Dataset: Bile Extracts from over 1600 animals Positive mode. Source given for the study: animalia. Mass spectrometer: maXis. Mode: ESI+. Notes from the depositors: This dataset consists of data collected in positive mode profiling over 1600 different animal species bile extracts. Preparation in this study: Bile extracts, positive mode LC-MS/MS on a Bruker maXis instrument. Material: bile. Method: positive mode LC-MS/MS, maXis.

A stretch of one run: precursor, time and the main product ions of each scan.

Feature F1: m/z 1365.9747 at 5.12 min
m/z:
450.3196 451.3234 899.6360 432.3097 900.6398 414.2994 466.3151 433.3121 901.6407 472.3031 452.3266 415.3028 467.3303 430.2961
Height:
100 29 28 19 17 16 7 5 5 5 5 4 3 2

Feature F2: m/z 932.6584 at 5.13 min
m/z:
414.2985 466.3140 430.2939 412.2842 448.3048 450.3182 467.3216 432.3096 415.3017 413.2880 431.3028 449.3086 337.2525 488.2897
Height:
100 96 96 88 47 43 34 33 30 30 23 16 14 12

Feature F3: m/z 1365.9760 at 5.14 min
m/z:
450.3196 451.3232 899.6353 432.3091 414.2990 900.6401 466.3150 433.3134 452.3257 472.3016 415.3016 901.6469 467.3242 915.6284
Height:
100 28 26 21 17 15 10 5 5 5 4 4 3 3

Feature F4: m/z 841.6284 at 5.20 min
m/z:
414.2971 356.2927 415.3007 339.2663 357.2968 432.3044 374.3024 450.3215 392.3116 340.2724 321.2572 433.3174 416.3069 375.3045
Height:
100 73 30 18 18 14 10 9 8 6 5 5 4 3

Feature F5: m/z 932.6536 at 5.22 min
m/z:
413.3011 431.3119 414.3015 412.2832 432.3132 430.2941 484.3618 466.3144 450.3186 448.3044 415.3043 337.2509 433.3139 467.3187
Height:
100 89 61 48 39 35 27 24 20 16 14 8 7 7

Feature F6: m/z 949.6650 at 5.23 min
m/z:
484.3612 431.3133 413.3026 485.3644 432.3169 414.3061 466.3129 430.2937 412.2829 449.3219 448.3038 486.3677 467.3182 433.3199
Height:
100 82 66 28 21 20 13 8 8 5 5 4 4 3

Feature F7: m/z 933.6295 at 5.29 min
m/z:
414.2986 415.2992 412.2837 430.2951 432.3112 466.3104 450.3187 413.2884 448.3052 431.2990 337.2517 339.2674 454.3295 467.3077
Height:
100 28 28 25 25 24 13 12 12 10 9 8 8 7

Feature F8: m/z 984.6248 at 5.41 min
m/z:
468.3071 469.3107 412.2834 184.0730 430.2939 414.2985 104.1049 413.2857 450.3073 448.3069 431.2990 466.3131 432.3112 470.3127
Height:
100 23 19 18 14 10 8 6 6 5 5 5 4 4

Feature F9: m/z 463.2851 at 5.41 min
m/z:
412.2831 337.2513 319.2409 227.1423 209.1326 213.1626 199.1472 227.1804 159.1152 158.0814 147.1169 145.0992 211.1494 365.3174
Height:
100 79 61 58 53 50 37 36 31 27 26 25 24 22

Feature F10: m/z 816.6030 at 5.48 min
m/z:
282.2778 283.2823 300.2876 184.0728 252.2699 301.2943 264.2694 211.2047
Height:
100 21 18 6 4 4 2 2

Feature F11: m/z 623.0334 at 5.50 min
m/z:
540.0042 623.0322 477.9905 558.0186 393.9691 475.9928 455.9887 413.9742 331.9515 415.9704 541.0074 351.9581 289.9437 287.9463
Height:
100 96 39 36 19 19 18 18 15 14 12 10 9 6

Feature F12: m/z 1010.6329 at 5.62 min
m/z:
494.3224 495.3242 184.0728 104.1054 496.3314 476.3103
Height:
100 24 22 8 5 4

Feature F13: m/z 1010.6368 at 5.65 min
m/z:
494.3217 495.3251 184.0726 104.1046 496.3307 476.3134 587.3568 482.3253
Height:
100 25 22 8 5 5 5 3

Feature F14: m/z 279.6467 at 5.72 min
m/z:
184.0725 240.0988 181.0235 190.9655 124.9970 120.0824 216.9778 228.9758 104.1039 184.0462 167.0209 172.9556 241.1085 189.0362
Height:
100 45 31 28 19 16 15 15 14 14 13 11 10 9

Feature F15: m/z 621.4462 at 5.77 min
m/z:
174.1477 132.1013 540.0034 337.2492 394.2664 189.1219 558.0175 477.9866 412.2792 319.2378 231.1709 143.1139 338.2558 393.9735
Height:
100 65 49 47 39 25 22 21 20 19 18 18 13 12

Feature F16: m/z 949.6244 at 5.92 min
m/z:
496.3378 184.0727 497.3423 104.1051 478.3262 498.3417 185.0749 518.3245
Height:
100 35 31 14 7 6 3 2

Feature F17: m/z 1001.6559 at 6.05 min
m/z:
522.3527 184.0719 523.3567 482.3580 104.1045 504.3437 524.3588 483.3618 480.3410
Height:
100 31 28 15 11 5 5 4 3

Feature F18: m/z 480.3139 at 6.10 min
m/z:
184.0720 339.2860 104.1051 181.0251 124.9982 240.0975 340.2916 308.2923 185.0738 155.0088 309.2940 216.0629 135.1153 265.2548
Height:
100 96 42 33 31 27 26 22 6 6 6 5 5 5

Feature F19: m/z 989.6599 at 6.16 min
m/z:
522.3533 184.0720 523.3569 104.1042 510.3537 532.3334 412.2804 524.3577 544.3338 504.3432 430.2961 327.2884 466.3198 533.3447
Height:
100 37 29 14 11 8 6 6 5 5 4 4 4 3

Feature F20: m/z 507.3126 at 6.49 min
m/z:
184.0728 201.1633 189.1630 203.1773 215.1780 161.1312 175.1451 187.1500 177.1611 147.1176 341.2997 119.0820 364.3292 367.3239
Height:
100 53 35 25 23 23 23 20 16 16 15 15 14 14

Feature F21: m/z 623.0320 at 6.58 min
m/z:
540.0034 623.0343 477.9872 558.0139 393.9699 475.9940 455.9866 331.9511 415.9740 413.9723 283.0211 351.9609 541.0052 457.9787
Height:
100 89 37 33 28 28 24 16 16 15 14 10 10 9

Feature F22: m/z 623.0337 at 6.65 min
m/z:
540.0062 623.0335 477.9903 558.0150 455.9910 393.9713 475.9928 413.9762 415.9650 331.9560 540.9982 291.9366 351.9600 245.9370
Height:
100 94 50 38 25 21 20 17 14 12 10 6 6 6

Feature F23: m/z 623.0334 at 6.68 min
m/z:
540.0054 623.0295 477.9895 558.0144 393.9697 455.9847 475.9926 331.9550 541.0088 415.9715 413.9791 289.9446 351.9549 457.9796
Height:
100 96 44 31 24 24 18 16 14 14 13 10 10 9

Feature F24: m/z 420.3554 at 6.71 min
m/z:
420.3562 360.2976 140.0784 402.3513 153.0410 361.2975 362.3162 418.3385 364.3236 388.3235 378.3127 376.3301 400.3380 178.1001
Height:
100 54 32 29 28 19 17 17 16 16 15 12 12 10

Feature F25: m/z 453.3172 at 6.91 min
m/z:
394.3445 365.2263 184.0707 395.3461 257.1161 339.2701 155.0737 227.1691 296.2991 187.1501 251.1548 188.0627 380.3494 397.3277
Height:
100 95 75 60 47 46 41 39 39 37 36 34 33 31

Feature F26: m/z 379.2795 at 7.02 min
m/z:
379.2811 223.1283 337.2183 251.1605 139.0761 322.3145 223.0937 359.3029 184.0762 109.0970 114.0654 338.1927 377.2645 264.2301
Height:
100 20 19 18 7 7 6 6 5 5 5 4 4 4

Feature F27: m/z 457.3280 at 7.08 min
m/z:
457.3266 361.2654 362.3176 362.2761 184.0755 361.2067 289.1800 400.3445 400.3263 336.2992 342.2975 418.3109 428.3637 418.3488
Height:
100 9 3 3 3 2 2 2 2 2 1 1 1 1

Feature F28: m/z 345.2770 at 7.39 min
m/z:
303.2281 131.0852 183.1134 145.1000 133.0989 105.0690 169.1004 157.0986 159.1173 201.1292 201.1627 267.2126 119.0829 171.1169
Height:
100 90 61 60 53 51 50 45 45 43 39 38 38 35

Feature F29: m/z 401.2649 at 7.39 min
m/z:
273.1466 184.0712 399.3332 191.1056 233.1145 264.2722 274.1613 231.1262 131.0828 232.1444 234.1092 318.2463 105.0662 192.1109
Height:
100 32 23 18 17 17 14 13 13 12 11 11 10 10

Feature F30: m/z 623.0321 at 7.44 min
m/z:
540.0067 623.0328 477.9906 558.0152 393.9713 475.9904 455.9883 413.9736 415.9719 331.9492 289.9392 541.0013 351.9473 457.9706
Height:
100 99 39 29 29 23 19 17 13 12 9 9 8 6

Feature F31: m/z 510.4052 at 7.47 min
m/z:
336.2993 450.3435 133.0644 184.0736 451.3521 337.3050 105.0699 510.4072 136.0741 451.2844 468.3650 134.0673 338.2996 294.3167
Height:
100 83 49 38 33 19 15 11 8 6 6 6 5 4

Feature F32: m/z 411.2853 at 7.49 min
m/z:
411.2839 184.0764 163.0149 105.0684 337.2503 337.2064 191.1938 348.3188 146.1041 185.0690 331.2312 391.3394 189.1745 215.1718
Height:
100 12 9 7 6 6 5 5 5 5 5 5 5 5

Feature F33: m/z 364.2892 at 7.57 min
m/z:
362.2020 317.2820 100.0780 345.2954 345.2508 318.3156 321.2368 346.3140 362.2921 112.0726 163.1184 347.3079 119.0791 126.0635
Height:
100 77 64 64 62 57 55 55 54 53 53 52 49 41

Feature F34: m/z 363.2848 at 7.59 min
m/z:
363.2835 361.2689 319.1945 347.3047 345.2892 126.0542 361.1873 125.0974 344.3194 346.3114 135.1125 361.3227 136.0800 361.3523
Height:
100 55 17 8 8 8 7 7 6 6 6 6 6 6

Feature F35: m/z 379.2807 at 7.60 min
m/z:
249.1458 277.1763 184.0717 291.1946 249.1128 250.1503 237.1331 263.1634 296.2596 362.2693 264.2688 195.1339 338.2884 156.0399
Height:
100 59 38 23 17 14 11 11 10 9 9 8 7 7

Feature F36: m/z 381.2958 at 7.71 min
m/z:
381.2964 379.3304 249.1463 338.3012 264.2689 249.1261 151.0825 184.0727 341.2238 169.0972 362.3226 193.1350 379.2459 125.0023
Height:
100 22 19 12 11 10 9 9 9 9 8 8 8 7

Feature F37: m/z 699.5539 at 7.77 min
m/z:
361.2700 184.0696 362.2703 363.2676 697.5353 320.2347 634.4669 351.1421 375.1923 138.0910 697.3870 337.3622 274.1680 350.1919
Height:
100 56 18 6 6 5 5 5 5 4 4 4 4 4

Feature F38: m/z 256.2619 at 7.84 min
m/z:
238.2403 238.2627 238.2189 239.2577 128.0614 105.0481 167.0606 126.1253 160.1149 98.0946 142.1491 196.1967 200.1754 119.0827
Height:
100 66 58 45 40 38 36 34 33 32 32 28 28 27

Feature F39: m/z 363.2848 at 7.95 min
m/z:
363.2837 321.2341 361.2763 322.2761 184.0710 133.0893 163.1319 125.0600 179.0965 319.2177
Height:
100 15 8 7 7 6 6 5 5 4

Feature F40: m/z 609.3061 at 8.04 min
m/z:
609.3080 550.2560 329.2386 539.2685 549.2458 184.0724 607.4211 540.2763 581.3186 493.2353 607.3878 495.2650 551.2521 526.2384
Height:
100 22 22 18 12 11 11 9 8 8 8 7 7 7

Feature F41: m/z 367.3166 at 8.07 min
m/z:
367.3183 159.1182 199.1475 213.1692 127.0375 169.0917 182.0983 100.0535 320.3174 270.1902 365.3272 147.1235 173.1307 280.2052
Height:
100 16 11 9 9 9 9 8 8 8 8 8 7 7

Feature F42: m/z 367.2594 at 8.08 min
m/z:
169.0842 184.0751 365.3371 186.0796 143.0737 111.0810 182.0954 270.1838 95.0858 284.3052 163.1530 329.2464 254.1888 199.1477
Height:
100 50 48 35 33 32 31 31 30 30 29 29 28 27

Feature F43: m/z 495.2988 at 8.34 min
m/z:
382.3659 336.3575 383.3698 184.0695 337.3585 384.3729 326.3001 294.3122 104.1042 380.3467 266.2910
Height:
100 34 26 18 10 4 4 4 3 2 2

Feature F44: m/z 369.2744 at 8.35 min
m/z:
369.2717 107.0850 161.1302 227.1860 159.1019 159.0768 367.2793 105.0710 322.3507 184.0748 267.1732 175.1159 264.2776 272.2007
Height:
100 7 6 5 5 4 4 4 4 4 4 4 4 4

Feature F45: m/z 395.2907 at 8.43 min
m/z:
395.2886 184.0724 393.2751 351.2976 140.0858 162.0844 169.1013 262.2535 338.2804 282.2696 121.0986 149.1349 311.2205
Height:
100 18 13 9 7 7 6 6 6 5 5 5 5

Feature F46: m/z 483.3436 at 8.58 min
m/z:
483.3422 468.3203 437.3322 217.0454 235.0539 469.3230 336.3624 280.2986 326.2997 382.3593 438.3270 340.3137 368.3531 191.0681
Height:
100 36 24 23 16 14 14 10 10 7 6 6 6 4

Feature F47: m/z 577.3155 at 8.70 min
m/z:
535.2692 577.3157 536.2720 537.2750 476.2554 507.2778
Height:
100 86 36 7 2 2

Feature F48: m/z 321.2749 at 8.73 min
m/z:
319.3093 109.0746 137.1054 304.2845 290.2708 291.2788 135.0918 123.0903 122.0797
Height:
100 13 6 4 3 2 2 2 2

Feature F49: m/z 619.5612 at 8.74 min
m/z:
540.0089 321.2738 477.9901 558.0146 475.9901 393.9727 455.9917 257.2444 331.9550 415.9713 413.9760 269.9326 373.9625 541.0031
Height:
100 40 32 31 26 24 23 20 14 13 12 8 8 8

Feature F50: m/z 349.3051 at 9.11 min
m/z:
347.3433 347.2588 347.2930 137.1075 291.2605 149.1045 184.0744 304.2928 167.1181 135.0912 347.2130 349.3062 176.1439 219.1359
Height:
100 14 12 10 9 6 6 6 5 5 5 5 5 5

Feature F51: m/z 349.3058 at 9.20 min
m/z:
347.3387 137.1063 123.0901 318.3061 135.0895 149.1047 136.0977 319.3107 347.2245 349.3094
Height:
100 16 8 6 5 3 2 2 2 2

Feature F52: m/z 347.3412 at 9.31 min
m/z:
347.3400 137.1062 345.3272 149.1091 318.3017 137.0798 135.0878 109.0718 150.1169 163.1245 149.0893 121.0771 136.0909 319.2633
Height:
100 17 9 7 5 4 4 4 4 4 3 3 3 3

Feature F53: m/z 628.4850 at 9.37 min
m/z:
560.4971 561.5027 562.4922 494.2859 628.4764
Height:
100 39 7 3 2

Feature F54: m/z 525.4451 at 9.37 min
m/z:
525.4451 322.3444 523.4249 336.3613 323.3407 270.2744 368.3509 382.3622 252.2702 265.2798 481.4323 256.2639 508.5013 383.3759
Height:
100 48 9 8 8 7 5 5 5 4 4 3 3 3

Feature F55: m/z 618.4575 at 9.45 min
m/z:
560.4974 561.5015 616.5729 540.0017 562.5163 455.9932 616.5238 560.3995 558.0128 562.4814 393.9704 164.9184 477.9954 413.9848
Height:
100 35 17 13 7 7 7 6 6 6 5 5 4 4

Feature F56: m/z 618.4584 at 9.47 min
m/z:
560.5015 561.5031 616.5768 540.0019 562.5124 558.0191 164.9233 494.2816 478.0030 393.9822 373.9591 510.2887 352.9554 455.9876
Height:
100 46 24 19 9 9 8 7 7 6 6 5 5 5

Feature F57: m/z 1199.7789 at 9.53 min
m/z:
1199.7749 1197.7542 219.1785 676.3596 1197.6840 731.4280 921.5839 619.3015 928.4114
Height:
100 5 2 2 2 2 2 1 1

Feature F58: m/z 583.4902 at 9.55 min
m/z:
583.4875 581.4807 164.9164 255.2234 264.2729 134.9991 581.3488 554.5209 581.2709 142.9348 581.5617 233.1024 282.2841 554.4567
Height:
100 7 2 2 2 1 1 1 1 1 1 1 1 1

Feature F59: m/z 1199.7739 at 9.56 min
m/z:
1199.7703 1197.7946 828.5500 731.3993 726.5529 563.2420 362.9131 803.5410 858.4895
Height:
100 8 6 6 6 5 5 5 5

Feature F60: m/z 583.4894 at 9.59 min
m/z:
583.4860 166.9142 164.9115 581.4557 264.2396 282.2487 283.2895 264.2686 539.3780 109.1029 333.1602 428.3401 149.0835 581.3994
Height:
100 4 3 3 2 2 2 2 2 2 1 1 1 1
